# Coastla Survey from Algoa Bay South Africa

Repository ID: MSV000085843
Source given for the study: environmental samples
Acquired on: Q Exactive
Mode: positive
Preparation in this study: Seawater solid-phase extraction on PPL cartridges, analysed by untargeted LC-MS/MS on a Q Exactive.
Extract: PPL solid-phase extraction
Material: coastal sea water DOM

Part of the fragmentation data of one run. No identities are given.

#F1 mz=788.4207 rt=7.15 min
peaks <- data.frame(moz = c(86.0970, 388.1537, 360.1586, 275.0692, 296.1602, 501.2378, 473.2429, 572.2748, 183.0764, 143.1176, 157.1341, 171.1124, 400.1477, 409.2451, 185.1284, 247.0751, 652.2094, 231.0434, 313.2694, 252.1351, 744.8995),
  intensity = c(999, 825, 728, 567, 512, 484, 271, 265, 181, 85, 39, 36, 34, 34, 32, 30, 27, 26, 26, 21, 20))

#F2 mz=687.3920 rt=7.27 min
peaks <- data.frame(moz = c(86.0970, 354.1656, 259.1112, 372.1739, 485.2611, 400.1906, 471.2280, 326.1708, 241.0826, 199.1804, 344.1807, 191.0484, 287.1061, 115.0869, 223.0720, 227.1762, 195.1134, 169.0973, 203.1387, 258.1081, 120.0813, 354.2059, 171.1136),
  intensity = c(999, 307, 250, 210, 207, 113, 84, 74, 69, 46, 40, 36, 33, 32, 30, 27, 27, 27, 24, 24, 22, 22, 22))

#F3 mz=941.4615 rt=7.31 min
peaks <- data.frame(moz = c(877.4634, 941.4636, 364.1846, 593.3620, 778.3950, 679.3238, 520.3090, 421.2432, 423.1863, 86.0972, 619.3790, 635.2960, 536.3457, 702.3866, 338.2047, 734.3622, 494.2942, 437.2743, 732.3867, 633.3224, 677.3794, 877.6520, 574.2008, 324.1868, 877.7029, 320.2729, 384.3420, 115.0872),
  intensity = c(999, 680, 249, 231, 200, 133, 99, 93, 84, 81, 75, 74, 67, 64, 59, 59, 57, 56, 53, 51, 49, 45, 42, 39, 38, 35, 33, 30))

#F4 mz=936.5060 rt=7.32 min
peaks <- data.frame(moz = c(388.1170, 406.1278, 519.2113, 296.1235, 632.2959, 241.0821, 86.0970, 491.2164, 703.3336, 362.1000, 270.1092, 217.1545, 143.1178, 171.1119, 401.2759, 501.1998, 223.0711, 185.1286, 100.0399, 227.1738, 166.0525),
  intensity = c(999, 344, 322, 260, 186, 150, 110, 94, 81, 63, 46, 41, 37, 30, 26, 26, 24, 23, 23, 23, 21))

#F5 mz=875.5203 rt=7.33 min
peaks <- data.frame(moz = c(875.5224, 776.4557, 86.0971, 750.4748, 601.0949, 781.6080, 353.2047, 375.1562, 180.1536, 104.8922, 106.9221),
  intensity = c(999, 257, 185, 64, 63, 59, 55, 54, 52, 50, 49))

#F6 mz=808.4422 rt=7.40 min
peaks <- data.frame(moz = c(764.4524, 665.3847, 728.4321, 566.3163, 702.4157, 522.2867, 504.2809, 495.2763, 603.3483, 451.2576, 736.4573, 621.3567, 746.4363, 619.3766, 433.2413, 86.0970, 720.4245, 423.2567, 449.2735, 324.1903, 530.2944, 629.3618, 520.3123, 808.4445, 575.3447, 405.2480, 437.2720, 336.1886),
  intensity = c(999, 215, 197, 153, 107, 75, 63, 60, 60, 59, 55, 46, 46, 45, 43, 42, 40, 39, 36, 33, 33, 31, 31, 30, 29, 26, 26, 26))

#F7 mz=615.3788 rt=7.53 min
peaks <- data.frame(moz = c(86.0970, 179.0815, 293.1688, 292.1653, 339.1749, 180.0851, 87.1002, 310.1761, 311.1794, 338.1709, 197.0922, 424.2635, 169.0972, 371.2010, 199.1801, 245.1859, 396.2689, 325.1400, 320.1601, 321.1643, 151.0868, 200.1837, 452.2577, 370.1984, 423.2596, 198.0953, 257.1123, 207.0760),
  intensity = c(999, 306, 251, 210, 154, 137, 135, 121, 121, 107, 98, 95, 64, 63, 62, 58, 52, 52, 46, 46, 44, 43, 43, 41, 40, 40, 40, 38))

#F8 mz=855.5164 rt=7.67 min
peaks <- data.frame(moz = c(86.0970, 193.0972, 306.1811, 324.1916, 437.2837, 338.1707, 211.1077, 292.1655, 550.3661, 167.0814, 310.1761, 621.3967, 227.1751, 409.2357, 179.0813, 199.1806, 183.1127, 320.1608, 143.1177, 437.2342, 217.1548, 284.1966, 185.1287, 409.2845, 278.1849, 171.1126, 165.1022, 225.0859),
  intensity = c(999, 955, 818, 659, 474, 276, 262, 250, 166, 153, 141, 125, 124, 122, 120, 113, 108, 101, 77, 71, 68, 65, 65, 63, 61, 57, 56, 52))

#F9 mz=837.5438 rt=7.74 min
peaks <- data.frame(moz = c(193.0972, 306.1809, 86.0970, 324.1917, 437.2764, 211.1077, 167.0813, 183.1125, 550.3599, 621.3959, 227.1752, 409.2812, 199.1804, 278.1859, 165.1019, 185.1281, 217.1547, 143.1181, 171.1132, 82.0659, 284.1975, 298.2125, 280.1654, 419.2657, 720.4604, 401.2761),
  intensity = c(999, 849, 651, 648, 534, 254, 141, 134, 123, 113, 112, 110, 108, 77, 62, 59, 51, 48, 47, 33, 33, 30, 27, 27, 26, 23))

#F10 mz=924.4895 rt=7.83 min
peaks <- data.frame(moz = c(880.4994, 781.4313, 86.0970, 750.4705, 682.3643, 508.3100, 638.3356, 437.2741, 924.4870, 550.3578, 611.3211, 636.3560, 552.3388, 324.1907, 451.2906, 862.4866, 567.2995, 607.3776, 737.4037, 651.4078, 836.4745, 565.3200, 498.2427, 313.2381, 712.9853, 452.2357),
  intensity = c(999, 212, 139, 128, 124, 87, 86, 85, 76, 72, 61, 54, 52, 49, 47, 46, 44, 39, 37, 37, 34, 33, 31, 28, 28, 27))

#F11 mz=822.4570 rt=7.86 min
peaks <- data.frame(moz = c(778.4680, 679.3997, 742.4470, 580.3315, 716.4309, 536.3033, 750.4734, 509.2946, 518.2949, 465.2677, 617.3629, 635.3749, 633.3967, 463.2888, 760.4585, 643.3781, 534.3267, 734.4422, 544.3113, 419.2620, 324.1888, 447.2560, 437.2736, 562.3187, 451.2896, 661.3912, 338.2054, 822.4611),
  intensity = c(999, 230, 179, 159, 120, 89, 72, 66, 65, 56, 52, 52, 48, 46, 44, 43, 42, 36, 35, 31, 28, 28, 26, 26, 25, 22, 21, 21))

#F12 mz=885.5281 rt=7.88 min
peaks <- data.frame(moz = c(86.0970, 372.1766, 485.2610, 354.1658, 259.0923, 241.0817, 344.1817, 326.1713, 598.3450, 199.1805, 227.1755, 467.2500, 185.1282, 217.1546, 143.1181, 231.0970, 213.0863, 223.0710, 401.2763, 157.1341, 171.1133, 336.1560, 669.3793, 284.1985, 298.2130, 239.1758, 328.1509),
  intensity = c(999, 560, 395, 349, 200, 155, 155, 136, 74, 67, 63, 56, 55, 52, 44, 33, 31, 29, 29, 27, 27, 25, 24, 24, 23, 21, 20))

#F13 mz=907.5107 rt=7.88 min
peaks <- data.frame(moz = c(907.5120, 86.0970, 808.4393, 358.1559, 709.3723, 227.0580, 750.4708, 437.2720, 863.4807, 472.2424, 651.4045, 340.1442, 357.1675, 324.1927, 87.1004, 335.8613, 275.8923, 226.9534, 764.7284, 334.0095, 397.0713, 81.9095),
  intensity = c(999, 391, 145, 86, 83, 75, 73, 68, 61, 53, 53, 50, 45, 44, 43, 36, 36, 35, 35, 33, 33, 31))

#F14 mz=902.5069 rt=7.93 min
peaks <- data.frame(moz = c(86.0970, 389.1554, 502.2403, 371.1442, 276.0711, 327.1542, 230.0658, 361.1608, 257.0760, 615.3221, 185.1283, 143.1178, 217.1548, 199.1800, 343.1504, 171.1130, 248.0773, 458.2494, 227.1755, 345.1657, 484.2285, 258.0606, 232.0820, 157.1329, 401.2773, 485.2610, 370.1602, 354.1682),
  intensity = c(999, 339, 303, 142, 101, 78, 77, 75, 68, 61, 59, 57, 54, 54, 53, 50, 48, 43, 39, 37, 37, 35, 31, 30, 27, 26, 26, 23))

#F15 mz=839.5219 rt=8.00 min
peaks <- data.frame(moz = c(86.0970, 439.2546, 411.2594, 552.3391, 308.1601, 326.1706, 280.1655, 143.1178, 623.3766, 199.1804, 185.1285, 227.1755, 171.1127, 217.1546),
  intensity = c(999, 311, 165, 109, 89, 83, 67, 66, 60, 50, 43, 42, 39, 36))

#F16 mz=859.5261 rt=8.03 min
peaks <- data.frame(moz = c(859.5278, 86.0970, 760.4548, 661.3882, 546.3264, 451.2889, 121.1025, 643.8525, 445.8737, 300.6820, 83.9258),
  intensity = c(999, 256, 161, 92, 68, 58, 54, 52, 50, 45, 41))

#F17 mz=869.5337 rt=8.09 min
peaks <- data.frame(moz = c(86.0970, 292.1653, 338.1707, 179.0814, 310.1758, 451.2549, 423.2598, 320.1602, 197.0920, 225.0870, 207.0764, 264.1705, 437.2385, 564.3389, 169.0971, 536.3446, 395.2650, 185.1286, 143.1178, 607.3819, 199.1805, 409.2434, 171.1128, 227.1752, 217.1543, 151.0864, 224.1027, 635.3771),
  intensity = c(999, 646, 584, 398, 380, 361, 262, 246, 154, 128, 105, 101, 91, 87, 71, 68, 67, 65, 64, 62, 62, 60, 59, 58, 56, 42, 39, 39))

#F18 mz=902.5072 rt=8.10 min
peaks <- data.frame(moz = c(86.0970, 389.1553, 502.2393, 371.1450, 343.1497, 484.2281, 257.0764, 361.1607, 597.3133, 143.1179, 615.3240, 217.1543, 668.3501, 185.1282, 325.1390, 353.1336, 171.1123, 227.1752, 456.2345, 284.1973, 230.0661, 276.0716, 157.1332, 401.2764),
  intensity = c(999, 322, 216, 170, 161, 144, 80, 70, 58, 46, 45, 40, 40, 39, 36, 34, 32, 32, 27, 24, 23, 23, 21, 21))

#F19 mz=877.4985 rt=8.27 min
peaks <- data.frame(moz = c(877.5048, 86.0971, 778.4224, 410.2284, 209.1283, 679.3616, 536.3403, 437.2714, 635.4154, 635.3196, 313.2755, 758.5125, 324.1907, 859.5186, 250.2838, 343.9897, 449.2411, 79.0537, 139.9715, 96.9267),
  intensity = c(999, 200, 146, 107, 88, 84, 82, 68, 65, 58, 58, 56, 52, 52, 49, 44, 43, 42, 41, 34))

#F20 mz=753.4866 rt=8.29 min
peaks <- data.frame(moz = c(240.1342, 753.4890, 86.0970, 196.1080, 227.1751, 199.1806, 143.1176, 222.1237, 735.4317, 353.2182, 194.1284, 171.1122, 537.3425, 466.3063, 298.2130, 185.1291, 654.4209, 309.1934, 217.1563, 307.2131, 322.1760, 422.2787, 168.1136, 157.1343, 709.4553, 610.9296),
  intensity = c(999, 603, 429, 264, 179, 126, 126, 123, 110, 109, 91, 76, 67, 56, 47, 47, 39, 36, 35, 34, 31, 30, 25, 25, 22, 21))

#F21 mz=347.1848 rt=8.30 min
peaks <- data.frame(moz = c(347.1836, 329.1745, 119.0859, 145.1011, 133.1013, 93.0703, 311.1645, 81.0705, 135.0804, 109.0652, 105.0703, 107.0860, 95.0861, 159.1164, 173.0960, 121.1010, 161.0963, 283.1692, 143.0856, 95.0497, 123.0806, 109.1015, 269.1538, 175.1119, 91.0547, 159.0806, 169.1013, 147.0805),
  intensity = c(999, 224, 181, 170, 165, 157, 152, 146, 140, 136, 136, 136, 131, 129, 127, 122, 119, 111, 111, 110, 110, 107, 104, 103, 98, 97, 94, 93))

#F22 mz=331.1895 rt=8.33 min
peaks <- data.frame(moz = c(331.1888, 313.1794, 158.0603, 107.0859, 285.1847, 105.0702, 145.1012, 119.0858, 109.1016, 81.0705, 131.0855, 91.0546, 121.1015, 93.0705, 157.1012, 147.0807, 109.0650, 133.1012, 159.1168, 159.0808, 267.1727, 187.1123, 149.0959, 171.1168, 313.1429, 95.0859, 295.1688, 161.0959),
  intensity = c(999, 262, 225, 179, 166, 164, 149, 146, 146, 146, 140, 140, 138, 134, 132, 130, 130, 127, 126, 126, 123, 117, 114, 113, 110, 109, 108, 108))

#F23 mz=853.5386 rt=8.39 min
peaks <- data.frame(moz = c(340.1866, 86.0970, 453.2736, 322.1760, 227.1025, 209.0920, 294.1808, 312.1913, 566.3608, 199.1078, 326.1701, 181.0970, 143.1177, 199.1803, 227.1748, 171.1127, 637.3948, 226.1187, 268.1656, 354.1657, 296.1609, 185.1287, 308.1613, 217.1544, 298.2129, 401.2745, 284.1967, 98.0606),
  intensity = c(999, 908, 715, 592, 464, 402, 327, 303, 156, 152, 110, 104, 93, 92, 76, 75, 74, 73, 72, 66, 65, 61, 58, 48, 44, 39, 37, 37))

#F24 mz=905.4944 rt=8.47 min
peaks <- data.frame(moz = c(905.4995, 86.0970, 806.4238, 707.3559, 663.3359, 762.4033, 861.4769, 460.2193, 145.1324),
  intensity = c(999, 308, 160, 129, 84, 70, 62, 56, 52))

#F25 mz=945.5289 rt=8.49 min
peaks <- data.frame(moz = c(400.1502, 86.0970, 513.2347, 531.2447, 372.1556, 354.1435, 418.1601, 644.3259, 227.1753, 199.1805, 154.0862, 390.1656, 374.1359, 382.1386, 289.1184, 271.1083, 164.0711, 485.2425, 400.2021, 229.0973, 304.1607, 189.1232, 185.1285, 214.0749, 302.1548, 268.2727, 157.1340, 224.9892),
  intensity = c(999, 593, 566, 336, 312, 273, 269, 238, 110, 98, 98, 94, 86, 76, 75, 70, 66, 62, 59, 48, 47, 46, 45, 39, 39, 38, 37, 37))

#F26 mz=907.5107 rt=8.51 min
peaks <- data.frame(moz = c(907.5103, 808.4427, 451.2887, 709.3745, 550.3577, 665.3488, 649.4255, 638.3376, 764.4162, 594.3115, 592.3325, 380.2511, 338.2053, 762.4410, 504.3516, 663.3715, 405.2834, 437.2736, 548.3046, 863.4839, 86.0969, 324.1884, 691.3613, 334.2464, 525.2526, 534.2871, 481.2250, 479.2477),
  intensity = c(999, 196, 141, 127, 97, 74, 60, 55, 48, 48, 47, 40, 37, 35, 34, 30, 30, 28, 27, 27, 26, 26, 22, 22, 21, 20, 20, 19))

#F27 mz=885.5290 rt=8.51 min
peaks <- data.frame(moz = c(86.0969, 354.1656, 485.2604, 372.1763, 326.1709, 241.0816, 598.3442, 143.1178, 344.1815, 669.3809, 185.1283, 258.1081, 227.1752, 171.1126, 217.1545, 457.2661, 199.1803, 223.0711, 401.2758),
  intensity = c(999, 469, 399, 272, 117, 109, 101, 57, 54, 47, 45, 42, 41, 40, 38, 35, 32, 25, 22))

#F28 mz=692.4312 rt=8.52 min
peaks <- data.frame(moz = c(692.4316, 675.4049, 649.4258, 477.2681, 576.3366, 550.3579, 451.2888, 593.3633, 494.2929, 406.2322, 504.3519, 380.2514, 530.3305, 423.2568, 547.3582, 360.2268, 431.2636, 405.2853, 448.2903, 348.1897, 377.2513, 546.3262, 447.2570, 310.1742, 575.3509, 324.1906),
  intensity = c(999, 713, 618, 287, 278, 274, 223, 100, 81, 66, 56, 51, 42, 41, 36, 34, 32, 32, 28, 27, 26, 23, 20, 19, 16, 16))

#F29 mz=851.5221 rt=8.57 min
peaks <- data.frame(moz = c(86.0970, 338.1709, 292.1654, 451.2550, 179.0815, 310.1759, 423.2601, 320.1603, 197.0922, 225.0868, 564.3389, 207.0763, 264.1707, 227.1754, 199.1803, 169.0971, 395.2650, 536.3442, 185.1282, 607.3801, 217.1547, 143.1179, 151.0865, 224.1028, 171.1127, 635.3765, 401.2750, 298.2139),
  intensity = c(999, 584, 583, 427, 373, 338, 261, 240, 133, 131, 100, 99, 95, 82, 77, 74, 69, 68, 63, 60, 51, 49, 45, 39, 39, 38, 36, 24))

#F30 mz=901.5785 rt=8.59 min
peaks <- data.frame(moz = c(86.0970, 292.1653, 338.1709, 310.1763, 179.0814, 452.2584, 293.1689, 451.2552, 339.1740, 423.2601, 424.2630, 311.1793, 320.1608, 565.3411, 197.0922, 225.0869, 87.1003, 537.3463, 264.1704, 321.1646, 227.1754, 636.3783, 564.3392, 608.3846, 370.1973, 217.1549, 484.2870, 207.0766),
  intensity = c(999, 543, 391, 347, 339, 301, 289, 282, 253, 205, 188, 173, 173, 154, 126, 113, 104, 100, 98, 95, 82, 79, 76, 75, 72, 71, 65, 64))

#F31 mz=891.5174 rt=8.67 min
peaks <- data.frame(moz = c(891.5128, 792.4376, 86.0970, 451.2892, 693.3755, 748.4191, 550.3570, 746.4424, 578.3112, 229.0546, 360.1519, 255.1522, 400.6614, 190.1535, 129.8431, 177.9265),
  intensity = c(999, 164, 132, 120, 98, 87, 70, 59, 53, 50, 50, 40, 39, 36, 35, 35))

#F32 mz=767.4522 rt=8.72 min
peaks <- data.frame(moz = c(749.4418, 650.3757, 551.3067, 480.2667, 477.2694, 649.4272, 86.0969, 550.3554, 451.2878, 604.3629, 767.4471, 434.2669, 296.2299, 169.0399, 164.1156),
  intensity = c(999, 204, 134, 75, 60, 56, 53, 51, 50, 42, 35, 25, 24, 22, 21))

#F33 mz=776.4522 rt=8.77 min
peaks <- data.frame(moz = c(776.4524, 677.3839, 534.2891, 578.3165, 463.2531, 633.3564, 732.4244, 507.2789, 587.3535, 488.2831, 631.3809, 417.2488, 532.3055, 350.1696, 86.0970, 461.2734, 304.1633, 324.1896, 632.3789, 394.1956, 331.1715, 578.4069, 348.1916, 497.2427, 133.1015, 225.1217, 91.9536, 481.4561),
  intensity = c(999, 207, 187, 154, 108, 107, 91, 71, 45, 43, 39, 35, 28, 28, 24, 21, 15, 13, 13, 13, 11, 11, 10, 9, 9, 9, 9, 8))

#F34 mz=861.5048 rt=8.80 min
peaks <- data.frame(moz = c(861.5054, 762.4381, 663.3681, 619.3461, 536.3414, 437.2750, 718.4136, 564.3033, 635.4151, 617.3669, 520.2764, 86.0972, 423.2600, 592.3351, 493.2665, 324.1904, 546.3256, 645.3555, 490.3405, 522.3260, 548.3046, 817.4718, 435.2243, 744.4219, 716.4325, 640.5555, 391.2705, 859.9431),
  intensity = c(999, 193, 116, 69, 50, 46, 46, 45, 44, 40, 39, 31, 31, 29, 28, 26, 25, 24, 23, 23, 23, 22, 21, 20, 20, 17, 17, 16))

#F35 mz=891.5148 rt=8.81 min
peaks <- data.frame(moz = c(891.5151, 792.4479, 451.2876, 693.3790, 550.3591, 649.4405, 746.4454, 578.3131, 622.3412, 86.0971, 847.4918, 380.2528, 324.1912, 748.4220, 576.3350, 532.3080, 338.2066, 649.3405, 504.3555, 647.3747, 405.2828, 732.4657, 437.2773, 604.3335, 560.3026, 473.2329, 534.2953, 334.2474),
  intensity = c(999, 167, 106, 93, 92, 69, 59, 57, 51, 44, 39, 38, 33, 33, 30, 28, 27, 27, 26, 25, 24, 23, 22, 21, 20, 18, 18, 18))

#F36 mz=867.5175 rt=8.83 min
peaks <- data.frame(moz = c(86.0970, 326.1707, 467.2497, 354.1660, 580.3340, 308.1602, 651.3697, 143.1177, 449.2390, 309.1440, 439.2556, 171.1128, 336.1545, 185.1283, 562.3237, 217.1554, 421.2457, 281.1498, 199.1808, 227.1759, 284.1977, 750.4392, 157.1335, 252.0977, 552.3405, 401.2762, 633.3605, 239.1750),
  intensity = c(999, 579, 555, 382, 329, 317, 162, 150, 145, 124, 117, 112, 107, 88, 67, 62, 47, 44, 39, 39, 37, 32, 31, 29, 27, 27, 24, 23))

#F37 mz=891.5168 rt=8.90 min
peaks <- data.frame(moz = c(891.5125, 86.0970, 792.4410, 451.2885, 342.1398, 229.0551, 360.1488, 578.3220, 693.3763, 616.6241, 151.0753, 390.1324, 195.0952),
  intensity = c(999, 209, 124, 110, 96, 85, 72, 65, 57, 54, 51, 47, 46))

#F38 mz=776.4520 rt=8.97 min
peaks <- data.frame(moz = c(776.4522, 677.3842, 578.3160, 534.2895, 507.2789, 633.3585, 463.2532, 732.4261, 631.3777, 532.3098, 461.2727, 488.2836, 417.2463, 587.3563, 86.0970, 350.1687, 348.1891, 394.1968, 324.1902, 304.1644, 225.1204, 310.1740, 489.2707, 560.3021, 632.3747, 533.3049, 659.3727, 363.0575),
  intensity = c(999, 259, 181, 130, 109, 80, 79, 54, 43, 39, 33, 30, 30, 29, 25, 25, 23, 18, 13, 12, 10, 9, 9, 8, 6, 6, 6, 6))

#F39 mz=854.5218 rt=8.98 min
peaks <- data.frame(moz = c(86.0970, 341.1705, 454.2547, 313.1756, 436.2438, 323.1593, 567.3381, 295.1652, 408.2494, 227.1026, 549.3289, 143.1178, 185.1284, 638.3751, 297.1437, 171.1131, 227.1755, 217.1544, 620.3685, 269.1491, 199.1799, 401.2756, 209.0924, 154.0861, 210.0763),
  intensity = c(999, 415, 355, 152, 137, 121, 110, 97, 73, 71, 64, 54, 49, 48, 40, 38, 33, 32, 31, 30, 27, 26, 25, 21, 21))

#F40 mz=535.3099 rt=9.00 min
peaks <- data.frame(moz = c(535.3104, 436.2416, 337.1731, 390.2363, 266.1360, 211.1053, 310.1732, 291.1671, 220.1302, 435.2571),
  intensity = c(999, 540, 405, 52, 42, 30, 25, 17, 14, 11))

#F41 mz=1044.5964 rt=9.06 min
peaks <- data.frame(moz = c(400.1501, 86.0970, 513.2343, 372.1553, 354.1447, 531.2444, 418.1605, 644.3288, 390.1658, 227.1750, 199.1804, 154.0861, 382.1397, 374.1346, 271.1077, 289.1183, 185.1283, 143.1178, 164.0705, 485.2404, 757.4113, 217.1547, 171.1127, 284.1966, 229.0968, 298.2116, 317.1132, 157.1334),
  intensity = c(999, 506, 501, 334, 277, 271, 269, 252, 132, 95, 91, 89, 88, 76, 72, 66, 62, 54, 49, 48, 43, 39, 38, 37, 35, 28, 27, 23))

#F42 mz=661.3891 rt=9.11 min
peaks <- data.frame(moz = c(661.3898, 463.2524, 562.3214, 209.0808, 392.2149, 516.3204, 417.2497, 346.2107, 86.0969, 279.1319, 107.0863, 313.2179, 109.1014, 313.2487, 374.2076, 123.0811, 210.0848, 439.4684, 121.1016, 167.1608, 369.1683, 147.0805, 275.3037, 371.1498, 371.0938),
  intensity = c(999, 381, 354, 222, 103, 59, 41, 37, 36, 21, 19, 17, 16, 16, 16, 15, 14, 13, 12, 11, 11, 11, 11, 10, 9))

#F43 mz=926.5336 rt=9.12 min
peaks <- data.frame(moz = c(86.0970, 512.2505, 371.1714, 494.2378, 381.1564, 399.1652, 270.1231, 625.3346, 353.1609, 298.1193, 191.0815, 199.1802, 466.2437, 484.2583, 227.1760, 468.2271, 607.3229, 157.1332, 318.9352, 199.1234, 189.1249, 632.2771, 561.8824, 648.3712, 158.9612),
  intensity = c(999, 387, 304, 239, 234, 212, 180, 176, 73, 62, 60, 53, 51, 49, 48, 30, 27, 27, 25, 25, 24, 24, 24, 23, 22))

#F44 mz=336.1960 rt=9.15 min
peaks <- data.frame(moz = c(264.2433, 300.2201, 336.1967, 196.1808, 140.1183, 208.1806, 232.1582),
  intensity = c(999, 904, 541, 136, 46, 35, 27))

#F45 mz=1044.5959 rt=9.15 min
peaks <- data.frame(moz = c(400.1500, 513.2343, 86.0970, 372.1552, 531.2446, 418.1603, 644.3285, 354.1446, 390.1657, 199.1803, 374.1343, 227.1752, 382.1391, 154.0862, 271.1072, 289.1182, 185.1284, 757.4128, 485.2398, 164.0705, 143.1178, 171.1127, 217.1548, 317.1125, 229.0969, 284.1965, 298.2125, 157.1335),
  intensity = c(999, 578, 480, 336, 311, 304, 278, 258, 149, 99, 93, 86, 85, 82, 72, 67, 62, 61, 54, 46, 46, 42, 40, 40, 37, 35, 35, 23))

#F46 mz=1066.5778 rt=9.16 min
peaks <- data.frame(moz = c(1066.5804, 967.5013, 437.2708, 451.2889, 868.4378, 649.4217, 753.3757, 824.4050, 86.0971, 504.3518, 751.3930, 850.4195, 550.3589, 707.3676, 831.2139, 127.8363, 638.0132, 368.1270, 525.2333, 848.1042, 194.0409, 363.8335, 286.2113, 82.9068, 97.9856, 110.9862),
  intensity = c(999, 171, 137, 137, 114, 94, 87, 79, 72, 71, 69, 67, 64, 61, 58, 58, 55, 55, 53, 51, 51, 50, 47, 46, 44, 44))

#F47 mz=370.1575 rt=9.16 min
peaks <- data.frame(moz = c(298.2043, 334.1809, 370.1577, 242.1416, 230.1418, 118.0420),
  intensity = c(999, 716, 414, 67, 42, 21))

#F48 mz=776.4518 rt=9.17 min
peaks <- data.frame(moz = c(776.4523, 677.3845, 578.3152, 507.2780, 631.3810, 532.3079, 461.2722, 394.1959, 86.0972, 437.2748, 338.2062, 348.1909, 375.2015, 131.0707, 489.2693, 324.1896, 463.2520, 536.3419, 95.0498, 161.1332, 485.6567, 107.0858, 282.3232, 302.8604, 81.0704, 162.1032),
  intensity = c(999, 239, 222, 107, 49, 45, 31, 30, 23, 22, 18, 16, 13, 12, 11, 11, 10, 10, 10, 8, 8, 8, 8, 7, 7, 7))

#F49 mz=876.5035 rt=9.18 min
peaks <- data.frame(moz = c(876.5120, 777.4399, 86.0970, 678.3749, 451.2870, 607.3364, 91.9471, 588.3574, 527.7726, 634.3455, 115.1067, 221.8023, 401.8262),
  intensity = c(999, 201, 104, 91, 83, 80, 68, 57, 57, 52, 51, 48, 47))

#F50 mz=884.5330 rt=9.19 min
peaks <- data.frame(moz = c(86.0970, 452.2387, 339.1545, 311.1602, 565.3226, 293.1490, 636.3615, 143.1177, 434.2316, 321.1446, 424.2435, 171.1127, 185.1290, 217.1555, 547.3113, 227.1759, 284.1987),
  intensity = c(999, 418, 360, 277, 240, 186, 114, 102, 82, 54, 52, 52, 48, 44, 44, 24, 22))

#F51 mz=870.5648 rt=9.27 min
peaks <- data.frame(moz = c(322.1758, 86.0969, 453.2707, 209.0919, 566.3543, 340.1864, 294.1809, 637.3921, 425.2763, 227.1751, 401.2760, 143.1177, 185.1282, 217.1543, 171.1125, 736.4608, 284.1969, 199.1809, 181.0965, 227.1028, 298.2121, 199.1078),
  intensity = c(999, 657, 626, 456, 214, 206, 159, 146, 85, 59, 51, 48, 47, 46, 44, 33, 32, 31, 27, 26, 24, 20))
